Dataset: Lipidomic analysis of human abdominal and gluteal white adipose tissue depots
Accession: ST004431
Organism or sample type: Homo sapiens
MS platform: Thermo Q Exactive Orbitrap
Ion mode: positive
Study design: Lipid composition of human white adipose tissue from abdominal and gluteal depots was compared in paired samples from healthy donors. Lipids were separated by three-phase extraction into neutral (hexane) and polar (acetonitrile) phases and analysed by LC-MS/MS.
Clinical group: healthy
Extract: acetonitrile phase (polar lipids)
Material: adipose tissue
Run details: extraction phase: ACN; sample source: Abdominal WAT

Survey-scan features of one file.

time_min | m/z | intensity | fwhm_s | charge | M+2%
14.41 | 269.1754 | 6.0e4 | 38 | - | -
14.45 | 620.5995 | 1.8e5 | 11 | - | -
14.45 | 894.6311 | 7.7e4 | 13 | - | -
14.45 | 637.9718 | 6.3e4 | 33 | - | -
14.45 | 550.4186 | 5.9e4 | 35 | - | -
14.50 | 359.2056 | 7.1e4 | 76 | - | -
14.55 | 682.3651 | 5.9e4 | 38 | - | -
14.55 | 345.2645 | 5.3e4 | 16 | - | -
14.59 | 787.5411 | 4.9e5 | 13 | 1 | -
14.59 | 765.5579 | 4.6e5 | 13 | - | -
14.59 | 260.9931 | 3.0e5 | 13 | - | -
14.59 | 325.2379 | 5.9e4 | 43 | - | -
14.63 | 784.6679 | 1.6e5 | 13 | - | -
14.63 | 483.6480 | 1.3e5 | 408 | - | -
14.63 | 426.8428 | 8.2e4 | 435 | - | -
14.68 | 255.1961 | 5.7e4 | 97 | - | -
14.72 | 640.8357 | 6.0e4 | 35 | - | -
14.72 | 777.8148 | 5.5e4 | 16 | - | -
14.77 | 724.9682 | 8.3e4 | 253 | 2 | -
14.81 | 1071.3317 | 1.4e5 | 11 | - | -
14.86 | 527.4052 | 6.7e4 | 35 | - | -
14.86 | 363.3112 | 6.2e4 | 92 | - | -
14.91 | 360.1512 | 7.0e4 | 202 | - | -
14.91 | 415.1068 | 5.8e4 | 54 | - | -
14.91 | 372.1669 | 5.8e4 | 59 | - | -
14.95 | 849.7757 | 5.7e4 | 46 | - | -
14.95 | 782.4867 | 5.4e4 | 33 | - | -
14.95 | 369.2644 | 5.3e4 | 19 | - | -
15.00 | 758.6077 | 1.2e5 | 19 | 1 | -
15.00 | 385.1790 | 1.1e5 | 1025 | - | -
15.00 | 494.8313 | 7.1e4 | 277 | - | -
15.00 | 483.3426 | 6.9e4 | 46 | - | -
15.00 | 694.8341 | 5.8e4 | 30 | - | -
15.00 | 363.2532 | 5.5e4 | 65 | - | -
15.00 | 475.3110 | 5.4e4 | 99 | - | -
15.00 | 631.8101 | 5.0e4 | 22 | - | -
15.04 | 497.4255 | 6.5e4 | 167 | - | -
15.04 | 396.9076 | 4.9e4 | 21 | - | -
15.09 | 638.6575 | 4.4e5 | 16 | 1 | -
15.09 | 631.5556 | 1.1e5 | 11 | - | -
15.09 | 640.5888 | 9.0e4 | 21 | - | -
15.09 | 271.1900 | 5.4e4 | 70 | - | -
15.13 | 823.6684 | 4.8e5 | 21 | 1 | 13
15.13 | 661.5398 | 1.3e5 | 32 | - | -
15.13 | 344.8665 | 5.8e4 | 65 | - | -
15.18 | 891.6560 | 8.8e4 | 19 | - | -
15.18 | 616.0516 | 5.9e4 | 43 | - | -
15.18 | 592.5429 | 5.1e4 | 46 | - | -
15.22 | 659.4837 | 6.9e4 | 77 | - | -
15.22 | 374.0638 | 6.1e4 | 259 | - | -
15.22 | 269.1754 | 5.6e4 | 163 | - | -
15.22 | 345.2645 | 5.3e4 | 19 | - | -
15.22 | 571.9327 | 5.2e4 | 24 | - | -
15.27 | 619.5290 | 2.0e5 | 11 | - | -
15.27 | 614.5738 | 8.4e4 | 24 | - | -
15.27 | 325.2379 | 5.4e4 | 27 | - | -
15.35 | 648.6307 | 1.1e5 | 19 | - | -
15.35 | 495.8351 | 6.4e4 | 78 | - | -
15.35 | 267.1589 | 4.9e4 | 24 | - | -
15.35 | 356.3895 | 4.9e4 | 24 | - | -
15.35 | 615.9590 | 4.7e4 | 24 | - | -
15.44 | 708.6152 | 1.2e5 | 27 | - | -
15.44 | 713.5709 | 8.2e4 | 11 | - | -
15.44 | 251.1644 | 5.0e4 | 32 | - | -
15.49 | 577.5199 | 6.1e4 | 32 | - | -
15.53 | 682.6002 | 2.7e5 | 62 | - | -
15.53 | 537.5731 | 1.9e5 | 13 | - | -
15.53 | 687.5552 | 1.2e5 | 16 | - | -
15.53 | 281.2118 | 5.4e4 | 21 | - | -
15.53 | 453.8626 | 5.2e4 | 32 | - | -
15.58 | 532.8832 | 5.0e4 | 24 | - | -
15.58 | 453.1671 | 4.9e4 | 64 | - | -
15.62 | 474.9415 | 4.9e4 | 27 | - | -
15.67 | 616.3862 | 7.1e4 | 177 | - | -
15.67 | 505.3917 | 5.7e4 | 80 | - | -
15.67 | 562.8195 | 5.7e4 | 53 | - | -
15.71 | 656.5838 | 2.6e5 | 94 | 1 | -
15.71 | 659.5163 | 5.3e4 | 22 | - | -
15.76 | 692.6571 | 9.0e4 | 11 | - | -
15.76 | 773.6265 | 7.0e4 | 21 | - | -
15.76 | 527.4052 | 6.1e4 | 13 | - | -
15.76 | 257.1001 | 6.0e4 | 70 | - | -
15.76 | 365.2783 | 4.9e4 | 38 | - | -
15.80 | 648.6310 | 1.7e5 | 11 | - | -
15.80 | 644.5969 | 1.4e5 | 11 | - | -
15.80 | 622.6148 | 1.3e5 | 13 | - | -
15.80 | 655.5725 | 5.3e4 | 21 | - | -
15.85 | 905.6699 | 1.1e5 | 21 | - | -
15.85 | 631.8106 | 5.0e4 | 64 | - | -
15.89 | 271.1902 | 5.5e4 | 75 | - | -
15.89 | 908.7927 | 5.5e4 | 40 | - | -
15.94 | 616.0514 | 5.9e4 | 27 | - | -
15.94 | 461.3655 | 5.9e4 | 27 | - | -
15.94 | 284.9620 | 5.7e4 | 24 | - | -
15.94 | 252.0507 | 5.0e4 | 54 | - | -
15.98 | 453.3991 | 5.5e4 | 75 | - | -
15.98 | 518.4068 | 4.7e4 | 16 | - | -
16.02 | 356.3894 | 4.7e4 | 11 | - | -
16.07 | 592.5424 | 5.5e4 | 43 | - | -
16.07 | 396.9078 | 5.4e4 | 104 | - | -
